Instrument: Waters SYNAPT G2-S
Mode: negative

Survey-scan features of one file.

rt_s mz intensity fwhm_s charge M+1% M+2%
199 251.095 2.2e2 41 - - -
199 333.132 2.1e2 38 - - -
199 395.249 1.8e2 43 - - -
199 338.206 1.7e2 78 - - -
199 1032.580 1.4e2 61 - - -
202 186.040 2.2e2 119 - - -
202 285.243 1.8e2 17 - - -
202 208.988 1.6e2 20 - - -
202 272.232 1.6e2 26 - - -
202 129.975 1.6e2 87 - - -
202 565.324 1.5e2 49 - - -
207 183.012 3.5e2 79 - - -
207 335.189 3.3e2 128 - - -
207 328.185 2.7e2 90 - - -
207 197.155 2.0e2 32 - - -
207 228.161 1.4e2 23 - - -
210 381.234 3.6e2 29 - - -
210 363.220 2.7e2 73 - - -
210 214.051 2.5e2 26 - - -
210 223.133 2.3e2 55 - - -
210 613.397 2.2e2 67 - - -
210 295.175 2.1e2 46 - - -
210 239.068 2.0e2 40 - - -
210 571.351 1.8e2 26 - - -
210 193.089 1.6e2 58 - - -
210 341.159 1.6e2 46 - - -
210 435.277 1.5e2 35 - - -
210 451.212 1.4e2 17 - - -
210 199.025 1.4e2 55 - - -
210 369.175 1.3e2 20 - - -
213 289.141 4.1e2 119 - - -
213 249.807 4.0e2 169 - - -
213 322.214 3.5e2 58 - - -
213 267.160 3.4e2 32 - - -
213 157.012 3.0e2 140 - - -
213 282.251 2.4e2 111 - - -
213 474.286 2.4e2 61 - - -
213 398.231 2.3e2 67 - - -
213 557.331 2.2e2 29 - - -
213 554.260 2.2e2 82 - - -
